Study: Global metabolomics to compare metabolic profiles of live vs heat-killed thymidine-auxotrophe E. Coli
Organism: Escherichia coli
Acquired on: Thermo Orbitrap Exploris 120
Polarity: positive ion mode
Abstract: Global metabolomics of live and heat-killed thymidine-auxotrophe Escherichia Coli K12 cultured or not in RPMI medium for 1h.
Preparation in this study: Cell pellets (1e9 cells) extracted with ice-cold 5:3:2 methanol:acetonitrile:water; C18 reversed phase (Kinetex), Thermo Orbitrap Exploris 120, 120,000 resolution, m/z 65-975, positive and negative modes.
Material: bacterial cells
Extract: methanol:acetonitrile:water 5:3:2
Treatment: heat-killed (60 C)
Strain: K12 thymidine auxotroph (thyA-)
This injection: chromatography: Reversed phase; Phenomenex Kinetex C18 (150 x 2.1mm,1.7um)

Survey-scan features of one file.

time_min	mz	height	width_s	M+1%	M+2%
0.66	89.507	1.1e6	2	-	-
0.68	89.507	1.3e6	1	-	-
0.69	89.507	1.6e6	1	-	-
0.71	98.512	2.9e6	1	-	-
0.71	90.526	1.4e6	2	-	-
0.73	98.512	3.7e6	3	-	-
0.74	90.526	1.7e6	1	-	-
0.75	89.507	2.1e6	5	-	-
0.75	90.526	1.8e6	1	-	-
0.76	110.020	1.2e6	6	-	-
0.76	89.507	2.1e6	2	-	-
0.77	98.512	3.7e6	4	-	-
0.77	172.977	2.0e6	9	-	-
0.77	90.526	1.9e6	3	-	-
0.77	99.512	1.3e6	4	-	-
0.77	111.020	1.0e6	1	-	-
0.78	110.020	1.1e6	1	-	-
0.79	89.507	2.1e6	1	-	-
0.80	99.512	1.3e6	4	-	-
0.81	89.507	2.1e6	1	-	-
0.83	90.526	1.8e6	4	-	-
0.84	89.507	2.0e6	2	-	-
0.86	98.512	3.6e6	1	-	-
0.87	89.507	2.1e6	4	-	-
0.87	98.512	3.5e6	1	-	-
0.89	89.507	2.0e6	1	-	-
0.89	110.020	1.0e6	4	-	-
0.90	89.507	2.1e6	2	-	-
0.90	84.081	1.4e6	1	-	-
0.90	99.512	1.2e6	3	-	-
0.90	98.512	3.7e6	2	-	-
0.96	89.507	2.1e6	3	-	-
0.96	99.512	1.2e6	4	-	-
0.97	89.507	2.0e6	1	-	-
0.97	90.526	1.8e6	1	-	-
0.98	84.081	1.6e6	2	-	-
0.98	99.512	1.2e6	7	-	-
0.98	110.020	1.1e6	6	-	-
1.00	89.507	2.1e6	1	-	-
1.01	158.961	1.2e6	7	-	-
1.02	98.512	3.8e6	3	-	-
1.02	89.507	2.3e6	2	-	-
1.02	90.526	1.7e6	3	-	-
1.04	90.526	1.8e6	1	-	-
1.06	89.507	2.2e6	1	-	-
1.06	90.526	1.9e6	5	-	-
1.07	84.081	1.7e6	2	-	-
1.08	98.512	3.9e6	4	-	-
1.08	84.081	1.6e6	1	6	-
1.11	99.512	1.1e6	3	-	-
1.12	84.081	1.8e6	2	-	-
1.12	90.526	1.8e6	2	-	-
1.13	98.512	3.7e6	2	-	-
1.13	110.020	1.2e6	6	-	-
1.13	89.507	2.2e6	2	-	-
1.13	99.512	1.2e6	3	-	-
1.16	98.512	3.8e6	5	-	-
1.16	90.526	1.8e6	2	-	-
1.17	84.081	1.6e6	2	-	-
1.18	89.507	2.1e6	2	-	-
1.20	89.507	2.2e6	5	-	-
1.20	99.512	1.1e6	4	-	-
1.20	84.081	1.4e6	1	-	-
1.20	110.020	1.1e6	5	-	-
1.24	110.020	1.0e6	4	-	-
1.25	90.526	1.8e6	2	-	-
1.25	158.961	1.4e6	23	4	-
1.25	99.512	1.1e6	3	-	-
1.25	98.512	3.6e6	1	-	-
1.26	89.507	2.0e6	3	-	-
1.27	98.512	3.6e6	1	-	-
1.27	90.526	1.8e6	3	-	-
1.27	99.512	1.1e6	2	-	-
1.28	98.512	3.7e6	3	-	-
1.28	110.020	9.7e5	3	-	-
1.29	99.512	1.1e6	2	-	-
1.32	99.512	9.9e5	2	-	-
1.33	90.526	1.8e6	6	-	-
1.35	84.081	1.7e6	5	-	-
1.36	98.512	3.5e6	1	-	-
1.37	98.512	3.6e6	6	-	-
1.39	99.512	1.0e6	4	-	-
1.39	89.507	2.0e6	2	-	-
1.40	110.020	9.9e5	4	-	-
1.40	89.507	2.1e6	2	-	-
1.41	84.081	1.6e6	3	-	-
1.41	89.507	1.9e6	1	-	-
1.42	84.081	1.5e6	1	-	-
1.43	90.526	1.7e6	2	-	-
1.43	89.507	2.0e6	3	-	-
1.44	90.526	1.7e6	6	-	-
1.45	98.512	3.6e6	2	-	-
1.45	158.961	1.3e6	2	3	-
1.45	110.020	9.9e5	2	-	-
1.47	98.512	3.5e6	1	-	-
1.47	158.961	1.3e6	3	-	-
1.48	98.512	3.6e6	2	-	-
1.48	89.507	2.0e6	2	-	-
1.49	84.081	1.7e6	3	-	-
1.49	98.512	3.5e6	2	-	-
1.51	90.526	1.7e6	2	-	-
1.51	84.081	1.5e6	1	-	-
1.52	90.526	1.6e6	2	-	-
1.52	110.020	9.8e5	6	-	-
1.53	98.512	3.5e6	4	-	-
1.54	84.081	1.5e6	3	-	-
1.55	90.526	1.5e6	2	-	-
1.56	89.507	1.9e6	1	-	-
1.57	89.507	1.8e6	1	-	-
1.57	89.507	1.7e6	1	-	-
1.57	84.081	1.5e6	5	-	-
1.57	158.961	1.3e6	11	-	-
1.62	89.507	1.8e6	4	-	-
1.64	98.512	3.1e6	1	-	-
1.65	90.526	1.4e6	3	-	-
1.67	90.526	1.3e6	2	-	-
1.67	810.638	1.0e6	1	111	-
1.68	98.512	3.5e6	1	-	-
1.69	89.507	2.2e6	4	-	-
1.69	110.020	2.0e6	4	-	-
1.73	89.507	2.4e6	3	-	-
1.74	291.145	2.2e6	1	15	-
1.77	110.020	4.5e6	2	-	-
1.79	307.115	5.3e7	2	15	1
1.79	591.242	3.5e7	1	32	7
1.79	165.076	2.6e7	2	7	1
1.79	285.133	2.2e7	2	16	-
1.79	302.160	4.0e6	1	14	-
1.79	121.065	3.3e6	2	7	-
1.79	147.065	3.2e6	2	7	-
1.79	323.089	2.0e6	2	16	8
1.79	65.694	1.9e6	1	-	-
1.79	312.093	1.9e6	1	34	-
1.79	387.180	1.7e6	1	-	-
1.79	454.156	1.5e6	1	53	-
1.79	190.543	1.4e6	3	20	-
1.79	623.179	1.2e6	2	34	-
1.79	260.022	1.1e6	2	-	-
1.79	183.086	1.0e6	1	-	-
1.79	129.055	3.8e6	2	7	-
1.79	84.081	2.3e6	6	6	-
1.79	330.191	1.1e6	3	23	-
1.79	202.078	1.3e6	9	-	-
1.80	213.142	3.0e6	2	10	-
1.81	98.512	6.4e6	5	-	-
1.81	267.123	2.9e6	3	15	-
1.81	110.020	6.5e6	3	-	-
1.82	89.507	3.4e6	6	-	-
1.82	113.964	1.3e6	9	-	-
1.83	154.990	1.5e6	11	5	-
1.83	102.034	1.4e6	13	-	-
1.83	182.985	1.3e6	12	5	-
1.84	110.020	7.3e6	1	-	-
1.84	98.512	5.6e6	1	-	-
1.84	89.507	3.5e6	1	-	-
1.84	111.020	3.6e6	6	-	-
1.86	110.020	8.2e6	2	-	-
1.86	98.512	5.3e6	1	-	-
1.87	98.512	5.1e6	5	-	-
1.88	110.020	8.1e6	3	-	-
1.89	112.018	1.8e6	11	-	-
1.90	111.020	4.6e6	4	-	-
1.90	89.507	3.4e6	4	-	-
1.93	110.020	6.6e6	3	1	-
1.93	274.274	1.8e6	2	18	-
1.94	111.020	4.3e6	4	-	-
1.97	110.020	4.5e6	5	-	-
1.97	111.020	3.5e6	5	-	-
1.99	353.230	2.7e6	1	20	-
1.99	295.227	1.1e6	2	18	-
2.00	427.267	3.3e6	1	22	3
2.00	331.248	2.5e6	2	20	2
2.03	704.523	4.2e6	4	-	-
2.03	213.146	1.1e6	1	-	-
2.05	387.180	3.5e8	2	24	3
2.05	404.207	1.4e8	4	24	3
2.05	790.380	7.1e7	3	49	14
2.05	267.123	1.7e7	3	14	-
2.05	369.170	1.1e7	2	23	-
2.05	281.102	5.7e6	2	15	-
2.05	105.069	4.4e6	2	6	-
2.05	455.218	3.8e6	5	25	-
2.05	121.065	3.3e6	2	14	-
2.05	249.112	1.6e6	2	23	-
2.05	263.091	1.1e6	2	12	-
2.05	415.140	1.1e6	3	51	-
2.05	409.162	9.6e7	4	24	3
2.05	489.227	5.7e7	1	34	6
2.05	795.335	4.6e7	4	52	15
2.05	432.238	3.0e7	5	26	4
2.05	87.821	3.7e6	2	-	-
2.05	165.076	3.6e6	2	10	-
2.05	105.070	2.5e6	3	11	-
2.05	88.371	2.4e6	1	-	-
2.05	285.133	2.2e6	2	22	-
2.05	87.932	1.8e6	2	-	-
2.05	147.065	1.5e6	2	-	-
2.05	163.112	1.4e6	2	17	-
2.05	96.796	1.1e6	2	-	-
2.05	416.207	1.1e6	3	29	-
2.05	414.140	9.8e5	2	44	-
2.06	434.217	1.1e6	3	22	-
2.06	88.483	1.1e6	3	-	-
2.06	444.238	1.0e6	3	31	-
2.07	430.222	9.2e6	3	24	-
2.07	331.248	2.1e6	2	18	-
2.07	739.403	1.6e6	2	38	9
2.07	353.230	1.5e6	1	23	-
2.07	111.020	2.5e6	2	-	-
2.08	124.087	2.1e6	1	-	-
2.08	113.071	1.5e6	3	8	-
2.08	425.136	4.3e6	7	26	-
2.08	811.309	2.1e6	5	48	-
2.08	88.371	1.9e6	2	-	-
2.08	202.078	1.9e6	15	-	-
2.08	812.435	1.8e6	1	38	13
2.09	158.154	1.3e7	2	8	-
2.10	111.020	2.7e6	1	-	-
2.10	110.020	1.6e6	2	-	-
2.11	113.071	2.2e6	1	-	-
2.11	124.087	2.1e6	1	-	-
2.11	83.060	1.9e6	1	-	-
2.11	81.045	1.3e6	5	-	-
2.11	84.081	1.2e6	8	-	-
2.11	99.056	1.1e6	1	-	-
2.11	426.262	1.2e7	2	21	3
2.11	448.244	1.0e6	1	24	-
2.12	311.258	3.3e6	2	19	-
2.12	111.020	3.2e6	5	-	-
2.12	124.087	1.1e6	1	-	-
2.13	546.488	1.2e6	10	34	-
2.13	446.218	1.1e6	2	24	-
2.14	795.336	5.0e6	2	-	-
2.14	144.982	1.1e6	7	-	-
2.15	903.548	3.9e6	3	48	16
2.15	179.107	1.8e6	1	11	-
2.15	452.277	1.1e8	4	24	4
2.15	474.259	7.4e6	5	-	-
2.16	124.087	1.7e6	2	-	-
2.16	332.331	9.8e5	3	22	-
2.16	458.217	1.8e6	2	32	-
2.16	475.263	1.5e6	5	16	-
2.16	486.249	1.0e6	2	31	-
2.17	496.241	1.3e6	6	-	-
2.18	379.152	1.8e6	3	-	-
2.18	237.112	1.4e6	2	18	-
2.18	124.087	2.0e6	2	6	-
2.18	113.071	1.6e6	2	-	-
2.18	99.055	1.0e6	2	-	-
2.19	704.523	5.4e6	17	42	10
2.19	85.076	2.6e6	2	-	-
2.19	83.061	1.7e6	2	-	-
2.20	326.378	4.1e6	3	24	3
2.20	726.505	1.0e6	3	40	-
2.20	386.196	2.7e6	2	25	3
2.20	414.228	2.0e6	2	23	3
2.20	391.152	1.3e6	2	28	-
2.21	144.982	1.1e6	3	-	-
2.21	195.102	7.9e6	2	12	-
2.21	111.020	3.9e6	2	-	-
2.21	167.070	1.8e6	1	8	-
2.22	466.293	8.9e7	4	25	4
2.22	488.275	8.8e6	5	23	-
2.22	325.274	3.4e6	2	23	3
2.22	931.579	3.0e6	2	50	14
2.22	101.071	1.0e6	1	-	-
2.23	85.076	6.2e6	1	3	-
2.23	83.061	5.1e6	1	-	-
2.23	124.087	3.9e6	1	6	-
2.23	113.071	2.7e6	1	6	-
2.23	81.045	2.2e6	8	3	-
2.23	99.055	1.9e6	1	-	-
2.23	110.071	1.4e6	1	-	-
2.23	128.118	1.2e6	1	-	-
2.23	126.103	1.1e6	1	-	-
2.23	140.082	1.0e6	1	-	-
2.23	69.045	1.6e6	9	-	-
2.23	144.982	1.2e6	1	-	-
2.24	510.257	1.4e6	5	27	5
2.25	112.018	1.8e6	2	-	-
2.26	113.071	1.9e6	1	-	-
2.26	126.103	1.0e6	1	-	-
2.27	111.020	5.1e6	3	-	-
2.27	144.982	1.9e6	4	-	-
2.27	112.018	2.1e6	2	-	-
2.27	150.128	1.3e6	13	-	-
2.28	99.056	1.1e6	4	-	-
2.29	124.087	2.9e6	4	-	-
2.29	113.071	1.7e6	3	-	-
2.29	522.249	8.7e6	1	32	6
2.29	527.204	8.1e6	2	32	5
2.29	550.280	5.7e6	2	34	7
2.29	505.222	1.1e6	2	40	-
2.30	502.291	4.6e6	7	25	4
2.30	480.309	3.8e7	3	25	3
2.30	150.128	1.3e6	1	-	-
2.31	111.020	5.3e6	3	-	-
2.31	144.982	1.8e6	1	-	-
2.32	454.293	4.2e7	4	23	3
2.32	184.986	1.1e6	7	-	-
2.32	476.275	5.4e6	5	23	3
2.32	102.128	1.4e6	8	-	-
2.33	69.045	2.0e6	10	-	-
2.33	144.982	2.0e6	1	-	-
2.33	150.128	1.3e6	3	-	-
2.33	202.078	1.2e6	21	-	-
2.34	306.264	1.4e6	2	15	-
2.34	498.257	1.1e6	7	23	-
2.34	399.251	2.3e6	2	19	-
2.34	421.233	1.2e6	2	15	-
2.34	660.490	9.8e5	2	37	8
2.34	616.463	1.2e6	2	35	7
2.35	144.982	2.1e6	4	-	-
2.35	572.437	1.8e6	2	33	5
2.36	111.020	5.6e6	2	-	-
2.36	102.128	1.5e6	2	-	-
2.36	528.411	1.8e6	2	29	6
2.36	99.055	1.4e6	3	-	-
2.37	110.020	2.4e6	14	-	-
2.37	484.385	2.1e6	1	26	3
2.37	524.273	1.0e6	9	24	5
2.37	440.358	1.2e6	2	25	-
2.38	85.076	3.9e6	1	-	-
2.38	124.087	3.5e6	2	7	-
2.38	83.061	2.9e6	2	-	-
2.38	81.045	2.2e6	10	-	-
2.38	113.071	1.9e6	2	-	-
2.40	110.071	9.8e5	2	5	-
2.41	146.980	1.1e6	11	-	-
2.42	338.342	1.4e7	3	24	3
2.42	85.076	2.3e6	1	-	-
2.43	111.020	5.9e6	6	-	-
2.43	534.285	1.1e7	2	35	7
2.43	506.254	8.8e6	2	33	6
2.43	489.227	8.4e6	2	34	6
2.43	511.209	7.7e6	2	33	6
2.43	112.018	2.4e6	15	-	-
2.43	557.265	2.4e6	2	32	6
2.43	144.982	2.3e6	24	-	-
2.43	130.159	2.0e6	36	-	-
2.44	102.128	1.5e6	7	-	-
2.44	150.128	1.4e6	14	-	-
2.44	110.071	1.3e6	2	-	-
2.44	128.118	1.3e6	1	-	-
2.44	126.103	1.1e6	2	-	-
2.44	87.092	1.0e6	1	-	-
2.44	97.076	9.9e5	2	-	-
2.44	69.045	1.8e6	6	2	-
2.44	153.139	1.4e6	38	-	-
2.45	124.087	2.9e6	2	-	-
2.45	99.055	1.4e6	2	-	-
2.47	226.951	1.2e6	8	-	-
2.47	111.020	5.8e6	2	-	-
2.48	507.272	1.9e6	2	30	6
2.48	530.348	1.7e6	2	33	6
2.48	375.251	1.1e6	2	25	2
2.49	494.324	4.3e6	4	26	5
2.49	516.306	1.4e6	4	26	4
2.53	111.020	5.9e6	3	-	-
2.53	184.986	1.6e6	13	-	-
2.55	226.951	1.4e6	2	-	-
2.58	226.951	1.5e6	2	-	-
2.59	111.020	6.7e6	3	-	-
2.59	184.986	1.7e6	2	-	-
2.59	102.128	1.3e6	6	-	-
2.59	112.018	2.6e6	6	-	-
2.60	85.076	2.0e6	1	-	-
2.63	112.018	2.9e6	2	-	-
2.63	226.951	1.5e6	5	4	-
2.63	102.128	1.3e6	4	-	-
2.64	111.020	6.9e6	1	-	-
2.66	111.020	7.2e6	2	-	-
2.66	112.018	2.8e6	2	-	-
2.69	99.056	1.0e6	4	4	-
2.71	111.020	8.2e6	4	-	-
2.71	150.128	1.2e6	25	-	-
2.76	111.020	8.1e6	2	-	-
2.76	112.018	3.2e6	5	-	-
2.76	99.512	1.0e6	6	-	-
2.78	226.951	1.4e6	8	-	-
2.79	184.986	2.1e6	12	-	-
2.79	102.128	1.3e6	6	-	-
2.80	184.986	2.1e6	2	-	-
2.81	111.020	7.2e6	2	-	-
2.82	226.951	1.3e6	12	-	-
2.82	85.076	2.6e6	2	-	-
2.83	111.020	7.9e6	2	0	-
2.83	102.128	1.3e6	6	-	-
2.83	153.139	1.2e6	12	-	-
2.83	112.018	3.2e6	6	-	-
2.84	111.020	8.0e6	1	0	-
2.84	131.534	1.4e6	67	-	-
2.85	99.512	1.0e6	18	-	-
2.86	111.020	7.3e6	2	-	-
2.86	282.279	1.2e6	2	20	-
2.87	110.020	1.7e6	10	-	-
2.88	112.018	3.1e6	1	-	-
2.89	144.982	2.1e6	8	-	-
2.91	184.986	2.3e6	7	-	-
2.91	102.128	1.3e6	2	-	-
